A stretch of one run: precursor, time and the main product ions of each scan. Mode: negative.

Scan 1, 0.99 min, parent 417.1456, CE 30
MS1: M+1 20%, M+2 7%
S, above 25% of base peak: [80.9171]
W, below 5%: [59.0147 78.9190 281.2392 405.2737]

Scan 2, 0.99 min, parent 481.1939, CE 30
S, above 25% of base peak: [80.9170]
M, 5-25%: [78.9218]
W, below 5%: [153.0020 227.0306 245.0377 253.2148 255.2350 347.2582]

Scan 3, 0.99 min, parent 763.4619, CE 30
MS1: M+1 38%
S, above 25% of base peak: [763.4654]

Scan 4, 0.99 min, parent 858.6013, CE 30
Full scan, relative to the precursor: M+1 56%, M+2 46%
S, above 25% of base peak: [763.4720 764.5312 784.5772 858.5949]
M, 5-25%: [255.2358 301.1998 327.2286 739.4845 764.4958 784.6167]

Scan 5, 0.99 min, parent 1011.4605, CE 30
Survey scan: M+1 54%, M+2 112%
S, above 25% of base peak: [1011.4620]
M, 5-25%: [78.9189]
W, below 5%: [80.9174 784.5819]

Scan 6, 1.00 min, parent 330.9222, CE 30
S, above 25% of base peak: [227.0228]
M, 5-25%: [78.9189 80.9176 229.0246]
W, below 5%: [81.0358 96.9596]

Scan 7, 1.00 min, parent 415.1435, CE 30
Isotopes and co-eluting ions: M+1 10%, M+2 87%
S, above 25% of base peak: [78.9189 80.9169]
W, below 5%: [319.2231]

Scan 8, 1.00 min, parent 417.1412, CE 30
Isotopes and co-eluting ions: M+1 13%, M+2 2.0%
S, above 25% of base peak: [80.9172]
W, below 5%: [59.0152 78.9209 226.0305 281.2507]

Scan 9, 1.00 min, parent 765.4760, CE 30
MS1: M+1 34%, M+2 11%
S, above 25% of base peak: [765.4796]
W, below 5%: [763.0457]

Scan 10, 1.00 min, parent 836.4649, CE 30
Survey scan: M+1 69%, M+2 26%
S, above 25% of base peak: [740.5215 742.5375 765.4810]
M, 5-25%: [227.0291 762.4937 836.4649]
W, below 5%: [80.9175 277.2128 740.4728 762.5499]

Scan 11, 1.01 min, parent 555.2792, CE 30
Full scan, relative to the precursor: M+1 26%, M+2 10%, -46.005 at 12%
S, above 25% of base peak: [555.2822]
W, below 5%: [225.0062]

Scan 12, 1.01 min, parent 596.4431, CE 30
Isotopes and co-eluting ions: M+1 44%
S, above 25% of base peak: [596.4439]
M, 5-25%: [555.2756]
W, below 5%: [78.9594 80.9166 253.0890 553.5172 555.2991 555.3329]

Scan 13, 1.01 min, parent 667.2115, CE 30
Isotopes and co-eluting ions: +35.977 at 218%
S, above 25% of base peak: [505.1842 531.1677 607.1816]
M, 5-25%: [78.9144 503.1730 563.1888]
W, below 5%: [596.4323 607.1530]

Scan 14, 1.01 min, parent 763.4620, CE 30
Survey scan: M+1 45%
S, above 25% of base peak: [763.4664]

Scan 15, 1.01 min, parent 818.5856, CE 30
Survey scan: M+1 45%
S, above 25% of base peak: [724.5299 744.5480]
M, 5-25%: [724.4926 744.5122 768.5494 782.5940 786.5318 818.5834]
W, below 5%: [768.5137 784.5275]

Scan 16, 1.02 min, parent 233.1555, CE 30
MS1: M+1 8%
S, above 25% of base peak: [233.1532]
M, 5-25%: [71.0130]

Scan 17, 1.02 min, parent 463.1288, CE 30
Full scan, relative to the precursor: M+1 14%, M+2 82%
S, above 25% of base peak: [78.9188]
M, 5-25%: [61.9881 80.9163 227.2064 258.0612 365.2507 406.2672]
W, below 5%: [253.0912]

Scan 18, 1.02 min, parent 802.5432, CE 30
S, above 25% of base peak: [728.5453 752.5593]
M, 5-25%: [303.2324 720.4799 722.5122 728.5826 750.5447]
W, below 5%: [275.2050 279.2264 728.5047]

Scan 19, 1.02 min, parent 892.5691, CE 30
S, above 25% of base peak: [892.5598]
M, 5-25%: [80.9171 796.5727 818.5610 818.6011]
W, below 5%: [78.9183 738.5021 796.5320 796.5903 818.5406]

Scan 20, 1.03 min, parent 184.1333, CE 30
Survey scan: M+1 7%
S, above 25% of base peak: [79.9578 80.9658]

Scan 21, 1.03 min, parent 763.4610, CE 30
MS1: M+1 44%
S, above 25% of base peak: [763.4657]

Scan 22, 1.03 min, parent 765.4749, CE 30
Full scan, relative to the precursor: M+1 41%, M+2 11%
S, above 25% of base peak: [765.4792]
W, below 5%: [763.4697]

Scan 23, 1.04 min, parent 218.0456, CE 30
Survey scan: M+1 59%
S, above 25% of base peak: [131.0378 159.0348 218.0482]
M, 5-25%: [45.0010 71.0113 116.9257 188.0101]
W, below 5%: [61.9904]

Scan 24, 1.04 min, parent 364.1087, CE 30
S, above 25% of base peak: [78.9197 149.1299 346.2668]
M, 5-25%: [142.0430]

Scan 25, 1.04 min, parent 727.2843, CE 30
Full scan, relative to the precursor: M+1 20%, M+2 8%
S, above 25% of base peak: [727.2839]
M, 5-25%: [80.9195 557.3015 557.3269 601.3795]
W, below 5%: [78.9169]

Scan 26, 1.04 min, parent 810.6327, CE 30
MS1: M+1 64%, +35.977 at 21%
S, above 25% of base peak: [630.5826 648.6019 716.5303 750.5292 750.5583 757.4848]
M, 5-25%: [119.0329 292.2669 466.3382 714.5056]

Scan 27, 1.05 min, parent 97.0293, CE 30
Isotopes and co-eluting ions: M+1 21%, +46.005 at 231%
S, above 25% of base peak: [78.9689 79.9587]
M, 5-25%: [41.0064 42.0004 61.9650 69.0420]
W, below 5%: [63.9659]

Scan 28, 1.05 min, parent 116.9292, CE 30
S, above 25% of base peak: [99.9264]
W, below 5%: [116.9291]

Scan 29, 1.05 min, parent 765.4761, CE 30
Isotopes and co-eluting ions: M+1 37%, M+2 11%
S, above 25% of base peak: [765.4791]

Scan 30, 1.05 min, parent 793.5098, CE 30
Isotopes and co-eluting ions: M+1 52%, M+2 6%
S, above 25% of base peak: [793.5109]
M, 5-25%: [765.4731]
W, below 5%: [741.5198 743.5338 790.9645]

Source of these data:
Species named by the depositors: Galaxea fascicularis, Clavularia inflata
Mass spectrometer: ABI Sciex 6600 TripleTOF
Study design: Two symbiotic corals, the stony coral Galaxea fascicularis and the soft coral Clavularia inflata, were exposed to acute heat stress (33 °C for 72 h) or kept at 27 °C. Whole holobiont metabolomes were compared to identify lineage-specific thermal responses.
Run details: treatment: control (27 °C); material: whole coral holobiont; method: HILIC, negative mode; time: 72 h; chromatography: HILIC; ACQUITY UPLC BEH Amide (100 x 2.1mm,1.7um)
Title: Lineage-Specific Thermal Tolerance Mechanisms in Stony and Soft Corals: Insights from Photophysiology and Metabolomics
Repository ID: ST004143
